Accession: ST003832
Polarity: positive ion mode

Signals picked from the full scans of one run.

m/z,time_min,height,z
89.416,18.61,8.3e4,-
875.775,18.63,5.2e5,-
758.819,18.63,5.1e5,-
442.901,18.63,5.1e5,-
169.949,18.63,5.0e5,-
448.850,18.63,4.6e5,-
128.944,18.63,4.2e5,-
926.784,18.63,3.7e5,-
128.938,18.63,3.4e5,-
561.828,18.63,3.3e5,-
404.886,18.63,3.1e5,-
234.822,18.63,2.8e5,-
168.939,18.63,2.8e5,-
972.721,18.63,2.6e5,-
105.042,18.63,2.5e5,-
994.704,18.63,2.2e5,-
678.814,18.63,2.2e5,-
885.295,18.63,2.2e5,-
317.916,18.63,2.1e5,-
765.740,18.63,2.0e5,-
907.277,18.63,2.0e5,-
234.937,18.63,1.7e5,-
73.196,18.63,1.7e5,-
663.847,18.63,1.5e5,-
613.339,18.63,1.4e5,-
834.285,18.63,1.2e5,-
85.219,18.63,1.0e5,-
73.195,18.63,9.3e4,-
77.641,18.63,9.2e4,-
123.055,18.63,9.0e4,-
398.840,18.63,8.7e4,-
84.532,18.63,7.0e4,-
711.755,18.66,3.3e5,-
770.313,18.66,2.2e5,-
792.795,18.66,1.5e5,-
722.778,18.66,1.3e5,-
992.728,18.66,1.2e5,-
697.320,18.66,1.2e5,-
170.096,18.66,1.0e5,-
136.062,18.66,9.9e4,-
812.303,18.68,1.9e5,-
572.821,18.68,1.2e5,-
497.855,18.68,1.1e5,-
158.154,18.68,8.9e4,-
70.314,18.68,8.8e4,-
699.768,18.68,8.6e4,-
88.112,18.68,7.1e4,-
298.922,18.70,2.2e5,-
129.108,18.70,1.7e5,-
292.908,18.70,1.3e5,-
274.793,18.70,1.1e5,-
74.096,18.70,9.2e4,-
801.312,18.73,1.6e5,-
528.855,18.73,1.0e5,-
484.895,18.73,8.5e4,-
433.331,18.73,7.8e4,-
961.728,18.75,1.4e5,-
247.166,18.75,8.3e4,-
464.845,18.75,8.3e4,-
140.972,18.80,2.4e5,-
199.181,18.80,1.0e5,-
119.090,18.80,7.4e4,-
378.879,18.80,7.2e4,-
215.125,18.80,5.5e4,-
90.055,18.80,4.8e4,-
74.060,18.83,7.3e4,-
162.953,18.83,7.0e4,-
273.167,18.83,5.3e4,-
186.944,18.87,1.3e5,-
224.128,18.87,1.0e5,-
90.091,18.90,7.0e4,-
233.914,18.90,5.0e4,-
206.943,18.90,4.6e4,-
84.964,18.95,9.5e4,-
418.856,19.00,2.3e5,-
630.784,19.00,8.1e4,-
652.766,19.00,7.7e4,-
329.005,19.00,7.3e4,-
290.268,19.00,4.7e4,-
101.060,19.00,4.5e4,-
334.873,19.02,5.0e5,-
462.820,19.02,3.4e5,-
568.784,19.02,2.2e5,-
440.838,19.02,1.8e5,-
480.856,19.02,1.8e5,-
502.812,19.02,1.7e5,-
268.902,19.02,1.6e5,-
396.874,19.02,1.4e5,-
670.803,19.02,1.4e5,-
502.838,19.02,1.3e5,-
542.858,19.02,1.2e5,-
564.839,19.02,1.1e5,-
714.766,19.02,9.5e4,-
674.747,19.02,9.4e4,-
524.821,19.02,9.3e4,-
586.820,19.02,9.0e4,-
546.803,19.02,8.9e4,-
648.820,19.02,8.3e4,-
692.784,19.02,8.2e4,-
608.776,19.02,7.9e4,-
732.802,19.02,7.8e4,-
754.783,19.02,7.4e4,-
780.710,19.02,7.1e4,-
436.841,19.02,6.9e4,-
736.748,19.02,5.8e4,-
838.765,19.02,5.6e4,-
984.749,19.02,4.7e4,-
922.750,19.02,4.4e4,-
608.803,19.05,9.1e4,-
330.876,19.05,9.0e4,-
128.916,19.05,7.1e4,-
224.912,19.07,2.9e5,-
312.892,19.07,2.6e5,-
187.126,19.07,1.5e5,-
186.918,19.07,1.3e5,-
144.921,19.07,1.1e5,-
584.758,19.07,9.1e4,-
518.787,19.07,9.1e4,-
144.932,19.07,7.3e4,-
686.775,19.07,5.9e4,-
624.776,19.07,5.5e4,-
144.973,19.07,5.4e4,-
690.721,19.07,5.1e4,-
624.750,19.07,4.6e4,-
372.829,19.10,3.7e5,-
412.822,19.10,2.4e5,-
478.794,19.10,2.1e5,-
228.910,19.10,1.2e5,-
434.830,19.10,1.0e5,-
456.812,19.10,9.6e4,-
496.830,19.10,9.4e4,-
518.812,19.10,7.0e4,-
580.812,19.10,6.1e4,-
540.795,19.10,5.6e4,-
374.827,19.10,5.2e4,-
602.794,19.10,5.1e4,-
664.794,19.10,4.4e4,-
706.694,19.10,4.3e4,-
350.847,19.13,2.5e5,-
494.768,19.13,1.3e5,-
308.855,19.13,9.9e4,-
558.830,19.13,8.0e4,-
534.761,19.13,7.7e4,-
600.732,19.13,7.7e4,-
279.159,19.13,7.4e4,-
100.112,19.13,5.3e4,-
160.893,19.13,4.4e4,-
556.768,19.13,4.4e4,-
388.803,19.15,2.7e5,-
428.796,19.15,1.6e5,-
328.865,19.15,1.5e5,-
450.804,19.15,9.4e4,-
412.847,19.15,8.6e4,-
472.786,19.15,7.9e4,-
512.805,19.15,7.8e4,-
240.886,19.15,6.5e4,-
243.980,19.15,5.8e4,-
596.787,19.15,5.5e4,-
550.735,19.15,5.0e4,-
534.786,19.15,4.8e4,-
618.767,19.15,4.7e4,-
718.724,19.15,4.7e4,-
616.705,19.15,4.6e4,-
368.819,19.15,4.4e4,-
80.954,19.18,1.4e5,-
510.742,19.18,1.3e5,-
574.804,19.18,7.1e4,-
488.760,19.18,6.9e4,-
163.071,19.18,5.7e4,-
632.680,19.18,5.0e4,-
322.832,19.20,5.1e5,-
366.821,19.20,1.9e5,-
202.892,19.20,1.7e5,-
444.770,19.20,1.2e5,-
428.821,19.20,1.1e5,-
526.716,19.20,8.7e4,-
612.760,19.20,6.5e4,-
390.801,19.20,5.2e4,-
550.761,19.20,5.1e4,-
650.716,19.20,4.9e4,-
734.698,19.20,4.4e4,-
344.839,19.23,1.8e5,-
404.777,19.23,1.7e5,-
444.796,19.23,1.2e5,-
244.883,19.23,1.1e5,-
324.829,19.23,9.8e4,-
466.778,19.23,8.9e4,-
213.098,19.23,8.8e4,-
528.779,19.23,8.3e4,-
590.779,19.23,8.1e4,-
164.898,19.23,7.2e4,-
542.690,19.23,6.5e4,-
504.734,19.23,5.9e4,-
712.715,19.23,5.2e4,-
420.332,19.23,4.9e4,-
750.670,19.23,4.6e4,-
145.986,19.23,4.5e4,-
766.645,19.23,4.5e4,-
156.946,19.23,4.3e4,-
191.128,19.25,1.1e5,-
